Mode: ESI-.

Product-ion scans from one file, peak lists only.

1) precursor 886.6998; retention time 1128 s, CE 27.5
61.9882 56
72.9930 87
75.0086 100

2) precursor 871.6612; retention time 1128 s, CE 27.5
61.9883 100
78.9589 7
98.3354 4

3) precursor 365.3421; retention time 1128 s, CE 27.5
365.3421 100

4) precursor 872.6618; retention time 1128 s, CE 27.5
61.9883 100
78.9590 2

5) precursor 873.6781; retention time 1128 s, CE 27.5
61.9883 100
98.3342 1

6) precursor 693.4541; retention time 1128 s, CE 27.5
61.9883 100
78.9590 3
98.3356 3

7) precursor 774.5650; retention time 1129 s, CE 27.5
61.9883 100
78.9590 43
96.9695 40

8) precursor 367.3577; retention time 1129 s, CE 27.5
98.3347 7
146.9658 5
367.3576 100

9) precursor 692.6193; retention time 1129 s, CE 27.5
61.9883 100
78.9590 5
98.3346 7

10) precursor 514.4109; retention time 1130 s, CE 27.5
71.0138 100
98.3364 53

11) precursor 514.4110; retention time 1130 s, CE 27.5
71.0138 100
101.0244 52

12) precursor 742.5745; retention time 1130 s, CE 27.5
61.9883 100
78.9591 64
98.3340 28

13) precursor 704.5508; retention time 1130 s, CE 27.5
61.9883 100
72.9930 28
78.9590 7
98.3375 10

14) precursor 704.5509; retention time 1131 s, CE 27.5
61.9883 100
72.9930 31
98.3341 9

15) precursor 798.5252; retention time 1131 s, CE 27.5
61.9883 100
78.9590 16
168.0428 7

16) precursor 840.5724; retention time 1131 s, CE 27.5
61.9883 100
78.9588 8
98.3352 7

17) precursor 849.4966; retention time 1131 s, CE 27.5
61.9883 100
78.9590 3
112.9859 1
146.9660 21

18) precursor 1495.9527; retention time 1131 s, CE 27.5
152.9957 39
171.1027 13
211.1340 11
279.2327 100
280.2366 7
415.2252 11
433.2359 5
587.3358 9
627.3651 6
695.4647 10
1379.8423 5

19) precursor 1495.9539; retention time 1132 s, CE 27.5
152.9958 42
171.1026 11
211.1339 11
279.2015 4
279.2328 100
280.2360 8
347.1252 4
415.2253 16
433.2353 6
587.3340 6
627.3676 4
695.4630 10

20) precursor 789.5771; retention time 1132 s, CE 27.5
61.9882 31
78.9590 100
96.9696 33

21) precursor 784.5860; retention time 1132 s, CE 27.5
61.9882 100
78.9589 39

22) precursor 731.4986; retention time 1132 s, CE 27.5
61.9883 64
78.9590 100
96.9696 65
122.9853 18

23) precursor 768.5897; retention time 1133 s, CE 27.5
61.9883 100
78.9591 40
279.2324 15

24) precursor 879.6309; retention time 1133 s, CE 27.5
61.9883 100
78.9588 11

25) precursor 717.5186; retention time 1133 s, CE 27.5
61.9883 65
78.9591 100
168.0427 40

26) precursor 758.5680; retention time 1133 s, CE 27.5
61.9883 40
78.9590 100
96.9696 98
98.3342 14

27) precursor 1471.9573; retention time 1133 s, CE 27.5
152.9958 34
279.2328 100
280.2361 26
281.2406 5
303.2317 4
415.2256 5
854.4354 4
1471.9583 23

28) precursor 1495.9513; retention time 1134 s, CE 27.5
152.9959 40
171.1029 10
211.1342 11
279.2327 100
280.2361 10
415.2254 13
433.2349 5
587.3316 5
627.3654 4
695.4673 10

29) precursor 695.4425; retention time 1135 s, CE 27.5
61.9883 100
279.2330 10

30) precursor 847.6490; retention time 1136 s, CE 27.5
61.9883 100
78.9590 12

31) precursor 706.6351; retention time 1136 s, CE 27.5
61.9882 100
98.3363 54

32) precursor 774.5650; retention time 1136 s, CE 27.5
61.9883 100
78.9590 74
96.9697 79
112.9856 55

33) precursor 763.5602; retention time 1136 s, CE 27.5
61.9883 100
68.9109 10
78.9590 32
98.3342 10

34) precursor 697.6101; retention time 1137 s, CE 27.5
61.9883 100
98.3368 6

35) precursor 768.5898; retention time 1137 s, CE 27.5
61.9883 100
78.9590 30

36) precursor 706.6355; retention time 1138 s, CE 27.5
61.9882 100
98.3346 43

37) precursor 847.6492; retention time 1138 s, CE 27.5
61.9883 100
78.9590 8
98.3369 4
168.0428 4

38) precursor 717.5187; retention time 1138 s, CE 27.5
61.9883 100
78.9589 55

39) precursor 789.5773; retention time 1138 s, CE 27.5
61.9883 40
78.9590 100
96.9695 29
98.3362 23

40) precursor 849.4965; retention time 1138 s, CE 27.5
61.9883 100
78.9590 3
146.9660 16
168.0433 1

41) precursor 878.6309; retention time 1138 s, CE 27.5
61.9883 100
78.9589 6
98.3359 7

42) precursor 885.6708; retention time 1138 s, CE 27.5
61.9882 100
72.9930 61
146.9667 32

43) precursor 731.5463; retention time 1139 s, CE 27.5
61.9883 75
78.9590 100
96.9696 70
98.3345 23

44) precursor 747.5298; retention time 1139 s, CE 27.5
61.9883 100
78.9591 52

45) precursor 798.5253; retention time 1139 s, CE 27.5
61.9883 100
78.9590 13
98.3348 5
168.0438 6

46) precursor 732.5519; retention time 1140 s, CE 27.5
61.9883 92
78.9591 100
96.9696 76
255.2327 36

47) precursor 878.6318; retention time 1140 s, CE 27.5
61.9883 100
78.9590 7
98.3343 6

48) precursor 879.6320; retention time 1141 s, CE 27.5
61.9883 100
78.9590 9
98.3339 10
146.9661 9

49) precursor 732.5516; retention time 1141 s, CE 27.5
61.9883 100
78.9590 83
96.9696 69
98.3357 50

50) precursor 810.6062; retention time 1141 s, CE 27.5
61.9883 100
78.9589 11
283.2635 10

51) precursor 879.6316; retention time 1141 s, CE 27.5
61.9883 100
78.9590 11
146.9661 7
245.0545 6

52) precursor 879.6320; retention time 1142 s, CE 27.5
61.9883 100
78.9590 11
98.3357 8
146.9658 9

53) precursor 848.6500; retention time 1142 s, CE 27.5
61.9883 100
78.9590 3
146.9660 12

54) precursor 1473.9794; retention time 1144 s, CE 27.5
146.9655 2
152.9958 35
279.2328 100
280.2361 7
281.2485 3
305.2485 16
415.2251 10
433.2372 4
695.4642 6
721.4823 6
722.4833 2
1473.9725 4

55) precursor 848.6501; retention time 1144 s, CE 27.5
61.9883 100
78.9590 3
146.9660 11
168.0434 1

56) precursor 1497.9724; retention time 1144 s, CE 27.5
146.9654 4
152.9958 47
279.2328 100
280.2364 15
281.2487 14
415.2243 12
433.2353 6
697.4776 5
1497.9691 9

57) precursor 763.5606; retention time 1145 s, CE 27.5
61.9883 100
78.9590 33
98.3366 18

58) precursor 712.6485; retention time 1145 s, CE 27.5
61.9883 100
267.2323 16

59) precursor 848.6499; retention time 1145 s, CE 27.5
61.9883 100
78.9590 3
146.9660 8
168.0434 1

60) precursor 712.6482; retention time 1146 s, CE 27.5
61.9883 100
98.3339 11
